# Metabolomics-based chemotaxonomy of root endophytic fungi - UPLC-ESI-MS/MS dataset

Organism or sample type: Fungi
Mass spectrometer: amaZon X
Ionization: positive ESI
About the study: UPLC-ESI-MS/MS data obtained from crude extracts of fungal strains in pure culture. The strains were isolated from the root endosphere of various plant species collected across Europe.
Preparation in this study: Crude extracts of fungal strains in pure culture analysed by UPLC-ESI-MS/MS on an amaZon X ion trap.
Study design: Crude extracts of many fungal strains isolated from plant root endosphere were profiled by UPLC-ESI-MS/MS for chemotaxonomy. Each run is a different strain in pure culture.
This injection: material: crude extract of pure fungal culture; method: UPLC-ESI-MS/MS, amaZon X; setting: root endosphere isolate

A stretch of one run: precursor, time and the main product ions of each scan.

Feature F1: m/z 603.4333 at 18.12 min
{"m_z": [601.1948, 589.5623, 586.0280, 585.7653, 585.5269, 585.2637, 584.3635, 583.5086, 576.1168, 563.4777, 558.5816, 557.4862, 540.3979, 505.4996, 475.9020, 447.2206, 443.1543, 429.8343, 415.2527, 264.2366, 258.9745, 245.0844],
 "intensity": [0.464, 0.621, 0.338, 0.400, 0.326, 1.000, 0.431, 0.534, 0.376, 0.480, 0.523, 0.712, 0.353, 0.645, 0.350, 0.427, 0.556, 0.337, 0.413, 0.443, 0.345, 0.456]}

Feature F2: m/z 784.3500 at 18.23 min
{"m_z": [775.2099, 767.2488, 766.7427, 760.3362, 755.4973, 749.5195, 747.6036, 743.1987, 738.4489, 737.6810, 736.6120, 736.1183, 734.2720, 714.4405, 713.0533, 710.3564, 702.9921, 683.4698, 611.5767, 577.5529, 511.3229, 509.3480],
 "intensity": [0.338, 0.355, 0.334, 0.382, 0.326, 0.483, 0.606, 0.445, 0.939, 0.604, 0.923, 0.453, 0.499, 0.380, 0.364, 0.612, 0.386, 0.820, 0.401, 0.361, 0.338, 1.000]}

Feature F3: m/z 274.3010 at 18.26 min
{"m_z": [258.1160, 257.1756, 256.2631, 255.2477, 254.9304, 254.1927, 249.8329, 246.9281, 238.2410, 231.0831, 229.1606, 228.9541, 218.8656, 217.0842, 215.0845, 209.0530, 175.1781, 153.0766, 144.1054, 143.0560, 134.0219, 102.0230],
 "intensity": [0.115, 0.412, 0.975, 1.000, 0.133, 0.581, 0.479, 0.230, 0.188, 0.098, 0.248, 0.247, 0.335, 0.165, 0.156, 0.166, 0.127, 0.119, 0.592, 0.400, 0.153, 0.275]}

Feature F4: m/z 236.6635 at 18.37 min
{"m_z": [235.0073, 218.9477, 217.9278, 217.0786, 211.8387, 207.1400, 200.1516, 195.0006, 189.1351, 177.8186, 177.0848, 176.1120, 175.1289, 172.9634, 163.1234, 161.1122, 157.0662, 147.0814, 135.0657, 131.0219, 123.0814, 118.0178],
 "intensity": [0.059, 0.069, 0.087, 1.000, 0.095, 0.087, 0.045, 0.196, 0.184, 0.043, 0.055, 0.095, 0.120, 0.059, 0.060, 0.104, 0.084, 0.085, 0.083, 0.101, 0.046, 0.669]}

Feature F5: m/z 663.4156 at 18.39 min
{"m_z": [650.7624, 647.3220, 639.7129, 618.5844, 610.8661, 608.2621, 607.9424, 607.3076, 576.6807, 564.6238, 552.2946, 551.2865, 545.3668, 544.3235, 543.3770, 519.5452, 515.6856, 496.1790, 495.1965, 490.4937, 478.7671, 336.1563],
 "intensity": [0.036, 0.043, 0.049, 0.070, 0.038, 0.224, 0.057, 0.891, 0.036, 0.060, 0.246, 0.571, 0.038, 0.319, 1.000, 0.045, 0.060, 0.124, 0.254, 0.045, 0.041, 0.057]}

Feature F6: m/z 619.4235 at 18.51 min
{"m_z": [612.7405, 603.1099, 602.2044, 601.9618, 601.6379, 600.2717, 596.6160, 595.3345, 590.5651, 576.9497, 574.5988, 551.4281, 542.7128, 540.2561, 539.8676, 539.2841, 521.6398, 518.9622, 500.3354, 499.3218, 330.7381, 232.9309],
 "intensity": [0.048, 0.074, 0.076, 0.052, 0.070, 0.066, 0.074, 0.046, 0.042, 0.060, 0.106, 0.047, 0.048, 0.057, 0.046, 0.160, 0.600, 0.047, 0.436, 1.000, 0.192, 0.045]}

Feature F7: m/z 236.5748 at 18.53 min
{"m_z": [235.0395, 218.1773, 218.0353, 217.1418, 211.8425, 207.1350, 204.0216, 199.0950, 193.0935, 191.1752, 189.9588, 189.1595, 174.8842, 163.0203, 162.0073, 161.2011, 157.0551, 147.0510, 145.1223, 123.0379, 121.1226, 118.0400],
 "intensity": [0.053, 0.053, 0.364, 1.000, 0.055, 0.280, 0.060, 0.200, 0.137, 0.122, 0.087, 0.489, 0.108, 0.139, 0.084, 0.234, 0.065, 0.154, 0.053, 0.053, 0.098, 0.502]}

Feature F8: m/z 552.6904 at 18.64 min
{"m_z": [524.0748, 523.8175, 523.5406, 523.2549, 523.0378, 522.6445, 521.6012, 500.1714, 497.8835, 497.5078, 495.1972, 494.2229, 492.9434, 492.3414, 491.9272, 491.6978, 491.2802, 490.2466, 489.7059, 474.8716, 361.8862, 359.9113],
 "intensity": [0.094, 0.087, 0.146, 0.102, 0.106, 0.087, 0.089, 0.094, 0.095, 0.133, 0.102, 0.135, 0.174, 0.248, 0.110, 0.204, 0.259, 0.087, 0.099, 0.109, 1.000, 0.097]}

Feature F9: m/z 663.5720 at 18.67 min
{"m_z": [642.4937, 618.5071, 618.0537, 617.5377, 616.5479, 615.5866, 608.2897, 607.3004, 603.4519, 565.4808, 564.6285, 563.6937, 552.2477, 551.2276, 550.6629, 543.5591, 543.3162, 497.3325, 496.4065, 496.1466, 495.2365, 452.0850],
 "intensity": [0.051, 0.049, 0.043, 0.082, 0.087, 0.045, 0.217, 1.000, 0.053, 0.058, 0.114, 0.083, 0.269, 0.682, 0.054, 0.068, 0.162, 0.048, 0.061, 0.046, 0.151, 0.058]}

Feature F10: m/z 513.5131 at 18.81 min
{"m_z": [510.8461, 507.8081, 506.4031, 504.1336, 495.7074, 495.2739, 494.7916, 494.2794, 493.9659, 493.0188, 492.3825, 491.9400, 491.3598, 490.9326, 490.5477, 487.5104, 487.0131, 486.7010, 486.4619, 485.4152, 485.0742, 461.2101],
 "intensity": [0.401, 0.522, 0.540, 0.403, 0.487, 0.749, 0.446, 0.625, 0.521, 0.394, 0.516, 0.683, 0.614, 0.405, 0.486, 0.486, 0.340, 1.000, 0.457, 0.398, 0.623, 0.445]}

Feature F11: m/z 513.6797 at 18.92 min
{"m_z": [508.9099, 508.5300, 507.7612, 506.9222, 504.9112, 504.1431, 498.6967, 496.3135, 495.1823, 494.0055, 489.7899, 489.1700, 488.6997, 487.4340, 486.4631, 486.0070, 485.6687, 474.1453, 471.9415, 471.0282, 470.3452, 459.8485],
 "intensity": [0.472, 0.577, 0.537, 0.473, 0.829, 0.469, 0.363, 0.386, 0.513, 0.475, 0.394, 0.361, 0.724, 0.559, 0.808, 0.355, 0.621, 1.000, 0.410, 0.454, 0.427, 0.358]}

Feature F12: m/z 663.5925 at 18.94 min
{"m_z": [640.7663, 635.8695, 617.5784, 616.6250, 615.7818, 608.3767, 607.3009, 606.6193, 592.8826, 576.6781, 564.6254, 563.5685, 553.2694, 552.2515, 551.2549, 550.7354, 547.0333, 496.2853, 495.5825, 495.1989, 491.9660, 474.4920],
 "intensity": [0.087, 0.076, 0.120, 0.091, 0.099, 0.331, 0.948, 0.070, 0.081, 0.082, 0.082, 0.071, 0.068, 0.487, 1.000, 0.076, 0.069, 0.354, 0.102, 0.271, 0.080, 0.076]}

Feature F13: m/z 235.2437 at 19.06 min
{"m_z": [219.9760, 217.2255, 216.9986, 216.0381, 215.1067, 207.0429, 199.0214, 191.1408, 189.1170, 187.1996, 177.1727, 175.0876, 174.1653, 173.2076, 173.0287, 161.0155, 157.9592, 147.1321, 145.1036, 139.0942, 120.9903, 118.9905],
 "intensity": [0.197, 0.117, 0.485, 0.115, 1.000, 0.425, 0.094, 0.177, 0.495, 0.162, 0.242, 0.944, 0.214, 0.174, 0.133, 0.132, 0.195, 0.282, 0.099, 0.099, 0.263, 0.181]}

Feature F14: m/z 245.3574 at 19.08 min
{"m_z": [234.2097, 227.0815, 217.1244, 215.1011, 209.1238, 203.1857, 201.1797, 199.1113, 198.1405, 189.2171, 185.1020, 181.0531, 175.0761, 173.1808, 172.9531, 171.0251, 170.1153, 161.1046, 156.9774, 131.1760, 121.0720, 120.1273],
 "intensity": [0.115, 0.667, 0.617, 0.126, 0.345, 0.390, 0.233, 1.000, 0.229, 0.258, 0.412, 0.158, 0.169, 0.186, 0.102, 0.133, 0.123, 0.349, 0.230, 0.144, 0.144, 0.411]}

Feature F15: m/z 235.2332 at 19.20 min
{"m_z": [220.0098, 217.8655, 217.1301, 216.8379, 215.1035, 207.0049, 204.9907, 203.0530, 194.9903, 193.1467, 190.0522, 189.0773, 176.1322, 175.1419, 173.0132, 171.0313, 163.1893, 159.0792, 146.9281, 145.1517, 133.1767, 111.1470],
 "intensity": [0.087, 0.090, 0.664, 0.076, 0.490, 0.212, 0.084, 0.079, 0.081, 0.105, 0.124, 0.322, 0.130, 1.000, 0.225, 0.193, 0.291, 0.182, 0.099, 0.085, 0.086, 0.203]}

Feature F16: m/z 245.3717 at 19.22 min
{"m_z": [227.1660, 226.2093, 217.0783, 215.2092, 208.9792, 203.1676, 201.0843, 199.1270, 197.1157, 189.1042, 188.0837, 187.1375, 186.0844, 185.1078, 175.0530, 172.9611, 168.8032, 158.9686, 157.0755, 146.9646, 120.0909, 119.1152],
 "intensity": [1.000, 0.109, 0.181, 0.182, 0.073, 0.270, 0.098, 0.465, 0.097, 0.132, 0.079, 0.185, 0.103, 0.415, 0.130, 0.063, 0.104, 0.132, 0.163, 0.070, 0.106, 0.090]}

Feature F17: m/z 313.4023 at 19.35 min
{"m_z": [310.8965, 302.7816, 299.0573, 298.8335, 296.2087, 295.3344, 283.3033, 257.1611, 245.0530, 239.2176, 239.0185, 228.0842, 227.1469, 220.2714, 212.2403, 177.1968, 174.9905, 155.0509, 143.0771, 137.0573, 109.0937, 106.9280],
 "intensity": [0.330, 0.474, 0.439, 0.217, 0.232, 0.224, 0.620, 0.672, 0.427, 1.000, 0.381, 0.755, 0.290, 0.438, 0.262, 0.576, 0.300, 0.276, 0.380, 0.336, 0.984, 0.430]}

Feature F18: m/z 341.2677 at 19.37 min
{"m_z": [335.1605, 327.3995, 323.2260, 322.1827, 321.8350, 319.9281, 304.2403, 295.7758, 285.2230, 283.0699, 282.8143, 265.2161, 228.1156, 226.9907, 221.9906, 202.9594, 173.0439, 167.1469, 149.0651, 135.0530, 125.1222, 123.0383],
 "intensity": [0.245, 0.427, 0.354, 0.249, 0.208, 0.341, 0.235, 0.158, 0.965, 0.995, 0.160, 0.184, 0.472, 0.221, 0.227, 0.463, 0.244, 0.428, 0.475, 0.267, 0.391, 1.000]}
